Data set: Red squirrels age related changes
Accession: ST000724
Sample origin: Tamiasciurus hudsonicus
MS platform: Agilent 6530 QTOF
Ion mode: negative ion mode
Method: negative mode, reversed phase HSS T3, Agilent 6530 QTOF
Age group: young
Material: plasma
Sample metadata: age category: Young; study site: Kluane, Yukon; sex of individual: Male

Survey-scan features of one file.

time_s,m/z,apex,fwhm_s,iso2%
97,145.053,3.1e3,10,-
97,547.328,1.8e3,3,-
97,226.074,1.7e3,11,-
97,361.107,1.5e3,10,-
98,205.036,6.4e3,8,-
98,191.019,2.7e3,3,-
98,191.052,2.2e3,3,-
98,420.149,3.7e3,10,-
99,177.075,2.5e3,9,-
99,229.066,3.0e3,4,-
100,162.996,1.5e3,5,-
102,157.012,2.7e3,14,-
103,128.053,2.8e3,10,-
103,187.027,2.9e3,12,-
103,227.067,2.5e3,6,-
104,273.072,5.3e3,9,-
104,197.054,3.8e3,15,-
104,393.019,1.7e3,28,-
104,401.131,1.9e3,5,-
105,403.049,3.3e3,11,-
106,327.030,4.5e3,40,-
106,130.086,3.2e3,4,-
108,142.050,5.1e3,5,-
108,497.151,1.7e3,5,-
109,203.055,8.8e3,5,-
109,475.168,7.3e3,5,-
109,219.077,3.4e3,10,-
109,145.013,1.6e3,7,-
109,371.120,1.1e4,5,-
109,617.093,2.3e3,16,-
109,283.093,1.5e3,15,-
110,487.158,2.3e3,7,-
110,387.022,3.1e3,36,-
111,357.100,6.4e3,21,-
111,318.062,2.2e3,15,-
111,608.123,1.5e3,6,-
112,655.103,1.7e3,10,-
112,381.067,1.5e3,11,-
112,818.246,1.0e4,3,10
112,847.199,9.9e3,7,13
112,282.084,8.7e3,10,-
112,586.142,7.8e3,5,38
112,96.960,5.4e3,21,-
112,841.195,3.2e3,5,17
112,840.228,3.1e3,5,-
112,619.107,2.3e3,7,-
112,173.045,1.5e3,6,-
113,571.130,9.5e3,5,54
113,428.125,8.6e3,6,11
113,365.041,7.0e3,16,-
113,330.069,2.1e3,6,-
113,205.038,1.5e3,7,-
113,182.045,4.0e3,8,-
113,625.120,3.5e3,13,-
113,397.097,2.6e3,5,-
113,85.030,2.3e3,6,-
114,410.131,8.6e3,4,-
114,615.094,5.9e3,17,-
114,413.132,4.7e3,4,-
114,336.063,4.2e3,16,-
114,397.032,2.0e3,14,-
115,450.107,3.2e3,8,-
115,403.048,2.4e3,4,-
115,432.115,2.0e3,3,-
116,228.033,3.2e3,3,-
116,218.003,1.7e3,4,-
116,285.916,2.2e3,5,-
116,287.913,1.9e3,5,-
117,207.051,1.7e3,7,-
118,255.822,2.4e3,34,-
118,205.034,1.8e3,6,-
121,160.058,2.3e3,3,-
122,178.977,1.6e3,12,-
122,210.075,3.1e3,6,-
122,190.927,1.5e3,27,-
123,232.976,2.1e3,7,-
123,207.052,1.5e3,4,-
123,157.012,3.2e3,26,-
124,146.981,2.1e3,21,-
127,203.056,6.7e3,5,-
127,257.819,2.4e3,34,-
128,162.838,7.5e3,35,-
128,160.841,8.9e3,34,-
128,251.078,3.4e3,5,-
129,145.051,9.3e3,5,-
129,87.009,1.5e3,5,-
130,313.059,1.5e3,6,-
131,85.030,1.8e3,5,-
132,129.020,2.7e3,5,-
132,164.835,2.9e3,35,-
133,200.012,1.7e3,4,-
134,207.076,7.5e3,9,-
134,190.051,3.0e3,10,-
134,275.064,2.3e3,10,-
134,191.020,1.5e3,15,-
135,253.069,1.8e3,4,-
135,295.102,1.6e3,13,-
136,174.998,1.8e3,6,-
137,185.043,3.7e3,11,-
137,227.055,1.5e3,11,-
137,71.051,1.6e3,13,-
138,253.066,2.1e3,8,-
139,240.912,1.6e3,15,-
139,172.998,3.8e3,14,-
140,245.114,2.1e3,6,-
140,183.027,7.0e3,14,-
140,133.050,1.6e3,15,-
141,253.069,2.3e3,5,-
142,283.067,2.2e3,6,-
143,225.058,1.6e3,3,-
144,174.956,3.7e3,36,-
144,140.986,2.2e3,38,-
144,205.839,1.5e3,11,-
149,216.981,3.8e3,9,-
149,213.088,1.9e3,4,-
149,223.117,1.6e3,10,-
150,215.035,5.7e3,9,-
150,289.944,4.0e3,8,-
150,237.067,1.5e3,4,-
150,175.060,7.5e3,7,-
150,217.029,2.8e3,7,-
150,291.942,2.7e3,4,-
150,188.092,2.0e3,7,-
150,290.012,1.5e3,3,-
151,439.101,6.8e3,4,38
151,419.047,2.1e3,7,-
151,145.063,1.9e3,9,-
151,293.054,7.6e3,6,-
151,295.051,2.6e3,8,-
151,291.939,2.3e3,8,-
151,257.077,1.9e3,7,-
151,403.118,1.7e3,2,-
151,276.082,1.6e3,9,-
152,303.076,1.8e3,7,-
152,422.156,1.7e3,6,-
152,245.113,2.8e3,4,-
152,200.048,2.3e3,7,-
153,222.030,8.6e3,9,-
153,565.196,2.0e3,6,-
154,260.059,4.0e3,8,13
154,419.118,3.5e3,8,-
154,413.104,2.9e3,7,-
154,344.134,2.6e3,8,-
154,445.120,2.6e3,7,-
154,170.009,2.4e3,5,-
154,583.118,1.8e3,6,40
154,429.076,1.6e3,7,-
154,683.266,9.4e3,6,12
154,564.193,6.7e3,7,-
154,224.028,3.2e3,9,-
154,712.220,3.1e3,6,-
154,147.049,3.0e3,5,-
154,329.148,2.3e3,7,-
154,538.193,1.9e3,7,-
154,109.029,1.7e3,6,-
154,409.091,1.6e3,7,-
154,301.060,1.6e3,6,-
155,294.033,2.9e3,9,-
155,300.046,2.3e3,10,-
155,237.065,2.2e3,9,-
155,235.074,2.2e3,6,-
155,59.014,2.1e3,9,-
155,87.045,1.9e3,12,-
155,304.116,1.9e3,4,-
156,309.109,2.1e3,7,-
156,171.066,2.8e3,7,-
156,185.043,2.1e3,11,-
157,207.045,1.6e3,5,-
158,207.050,1.6e3,28,-
158,129.019,2.2e3,16,-
158,367.123,1.9e3,4,-
159,120.996,2.1e3,5,-
161,199.023,1.5e3,5,-
161,195.035,1.5e3,11,-
162,291.016,2.1e3,8,-
165,190.928,1.8e3,59,-
166,430.155,2.0e3,11,-
167,313.056,4.2e3,6,-
168,145.051,2.6e3,20,-
169,171.066,2.2e3,7,-
170,277.060,1.0e4,10,42
170,241.082,3.3e3,9,-
170,257.819,1.9e3,24,-
170,205.839,1.6e3,22,-
170,287.088,8.6e3,9,-
172,164.836,2.2e3,57,-
173,162.839,7.1e3,57,-
173,131.034,3.8e3,6,-
173,223.028,3.5e3,6,-
173,291.016,3.0e3,5,-
173,309.109,2.4e3,5,-
173,259.005,2.2e3,4,-
173,87.045,1.5e3,6,-
174,223.027,4.1e3,5,-
174,73.030,2.3e3,9,-
174,280.987,2.1e3,5,-
174,255.822,2.0e3,24,-
176,174.956,4.5e3,33,-
180,279.108,1.5e3,5,-
181,161.081,1.1e4,10,-
181,220.067,1.7e3,4,-
181,461.094,9.9e3,12,6
181,59.015,1.7e3,7,-
182,156.066,2.5e3,5,-
182,483.075,1.9e3,8,-
182,246.995,2.2e3,5,-
182,158.082,1.8e3,11,-
183,185.043,3.5e3,12,-
183,208.061,2.1e3,5,-
184,175.011,2.2e3,12,-
184,313.069,2.2e3,3,-
184,130.087,1.6e3,9,-
185,212.089,3.3e3,7,-
185,246.998,2.2e3,10,-
185,144.103,1.0e4,6,-
185,87.046,1.6e3,7,-
186,194.046,4.2e3,5,-
188,157.011,1.6e3,17,-
190,255.822,2.0e3,23,-
191,205.839,1.8e3,23,-
192,207.050,1.7e3,47,-
193,149.026,1.9e3,11,-
193,207.836,1.4e3,19,-
193,180.016,1.9e3,4,-
194,174.956,4.7e3,26,-
196,143.035,1.5e3,6,-
197,343.977,1.6e3,6,-
198,246.994,1.5e3,6,-
200,343.067,1.6e3,8,-
202,345.973,1.8e3,5,-
202,354.078,1.5e3,10,-
203,437.214,9.1e3,3,-
203,286.091,8.4e3,11,-
203,276.062,5.2e3,5,39
203,459.196,2.6e3,3,-
204,313.059,2.3e3,5,-
205,212.004,3.5e3,6,9
206,176.038,3.3e3,6,-
208,382.100,1.6e3,6,-
208,178.977,1.8e3,61,-
210,194.046,5.9e3,5,-
211,242.934,1.9e3,6,-
212,185.043,9.6e3,9,-
212,257.100,6.7e3,8,-
212,175.014,5.7e3,9,-
212,119.041,3.7e3,5,-
212,177.012,2.1e3,8,-
213,241.920,1.5e3,7,-
215,213.039,2.8e3,4,-
215,343.068,2.8e3,4,-
215,213.041,2.5e3,7,-
215,203.009,1.6e3,4,-
216,167.033,3.0e3,6,-
216,285.095,2.6e3,5,-
216,161.045,2.3e3,64,-
217,304.051,5.1e3,5,-
217,71.051,3.5e3,10,-
217,483.083,2.5e3,5,-
217,343.126,7.7e3,4,37
217,253.119,6.6e3,4,-
217,237.044,3.0e3,5,-
217,335.087,2.1e3,4,-
217,549.192,2.1e3,4,58
217,235.117,2.0e3,5,-
217,218.103,1.7e3,11,-
218,212.002,3.5e3,8,-
218,303.071,1.6e3,5,-
218,321.143,1.6e3,5,-
219,274.043,3.5e3,7,-
219,497.070,1.5e3,6,-
220,263.037,9.3e3,8,20
220,191.021,2.3e3,6,-
220,301.066,1.8e3,10,-
220,221.092,1.6e3,6,-
220,841.305,5.1e3,6,55
220,839.309,4.2e3,6,-
220,243.051,3.7e3,8,-
220,371.122,3.6e3,7,36
220,249.086,3.1e3,8,-
220,649.208,2.9e3,6,95
220,491.122,2.6e3,7,47
220,497.140,2.6e3,9,-
220,116.051,2.5e3,6,-
220,665.181,1.8e3,6,107
220,523.141,1.7e3,7,57
220,61.989,1.6e3,9,-
221,189.076,4.6e3,6,-
221,433.147,4.2e3,6,-
221,655.226,3.9e3,6,95
221,870.259,3.4e3,6,44
221,204.211,2.2e3,6,-
221,499.133,1.7e3,8,-
221,299.072,4.5e3,10,-
221,487.112,2.8e3,8,-
221,272.073,2.8e3,10,-
221,400.126,2.8e3,5,-
221,868.263,2.7e3,6,-
221,489.109,2.4e3,9,-
221,491.119,2.2e3,7,-
221,248.061,2.0e3,4,-
222,187.060,4.1e3,7,-
222,322.005,2.9e3,5,-
222,230.014,1.7e3,11,-
222,144.066,1.5e3,6,-
223,265.036,1.5e3,4,-
223,273.066,5.7e3,10,-
223,333.040,2.2e3,11,-
224,253.062,3.7e3,7,-
224,339.062,2.6e3,7,-
225,382.102,2.0e3,8,-
226,175.060,3.0e3,9,-
226,175.093,2.2e3,4,-
226,239.009,2.0e3,14,-
227,375.180,3.1e3,7,33
227,113.060,2.0e3,7,-
227,197.030,1.5e3,14,-
228,207.050,1.6e3,81,-
230,373.093,1.7e3,9,-
231,175.097,1.8e3,5,-
235,430.135,3.8e3,9,-
235,249.038,3.2e3,13,-
236,400.163,2.4e3,3,-
236,489.100,2.1e3,4,-
237,264.109,3.0e3,4,-
237,504.173,2.2e3,4,-
238,131.071,1.8e3,8,-
239,203.001,3.5e3,6,-
239,321.039,2.4e3,7,49
242,164.835,3.3e3,12,-
242,224.055,1.6e3,7,-
243,160.841,1.0e4,12,-
244,259.815,2.1e3,15,-
245,257.819,5.3e3,14,-
245,308.062,4.3e3,4,-
245,345.017,2.1e3,15,-
245,374.957,2.8e3,6,-
245,197.807,1.8e3,11,-
246,409.927,9.3e3,4,58
246,343.021,6.2e3,14,-
246,321.044,3.8e3,7,-
246,901.163,3.6e3,4,24
246,445.905,3.3e3,4,-
246,331.103,2.6e3,6,-
246,615.094,2.5e3,5,-
246,609.080,2.2e3,5,-
246,624.045,1.5e3,5,-
246,447.900,3.3e3,4,-
246,369.014,3.0e3,13,-
246,651.075,1.5e3,5,-
247,255.821,5.5e3,14,-
247,375.031,3.5e3,13,-
247,175.022,2.4e3,14,-
247,365.002,1.8e3,15,-
247,195.810,1.5e3,11,-
248,151.040,1.9e3,4,-
248,162.838,8.8e3,27,-
249,137.024,6.3e3,6,-
250,224.056,1.5e3,5,-
250,308.076,5.9e3,4,-
251,245.128,1.5e3,6,-
251,190.054,6.6e3,10,-
251,186.055,2.0e3,6,-
253,164.928,1.5e3,17,-
256,113.020,3.8e3,7,-
256,161.035,3.9e3,8,-
257,247.028,1.8e3,7,-
257,131.071,2.4e3,6,-
257,343.100,2.3e3,5,-
259,333.074,1.9e3,5,41
260,222.076,4.0e3,6,-
261,539.139,1.9e3,4,-
261,337.054,6.4e3,11,-
261,305.043,2.2e3,11,-
261,539.142,2.1e3,5,-
261,175.020,1.5e3,16,-
262,327.025,3.3e3,8,45
262,189.076,2.0e3,5,-
263,158.081,6.3e3,7,-
265,258.992,9.1e3,21,-
267,295.045,5.6e3,12,-
267,254.928,2.0e3,8,-
267,187.014,5.5e3,10,-
267,281.100,5.1e3,8,-
267,189.013,1.9e3,11,-
268,127.040,1.8e3,7,-
268,189.011,1.9e3,6,-
269,145.043,2.8e3,5,-
269,265.032,1.6e3,8,-
274,205.839,2.1e3,45,-
276,207.836,2.0e3,43,-
277,164.928,1.5e3,29,-
279,345.119,3.3e3,6,-
279,335.090,2.6e3,5,37
279,258.994,1.5e3,12,-
283,259.129,6.0e3,8,-
284,131.071,3.4e3,6,-
285,175.097,2.9e3,8,-
286,182.046,4.7e3,7,-
287,138.056,8.3e3,7,-
290,244.000,1.7e3,19,-
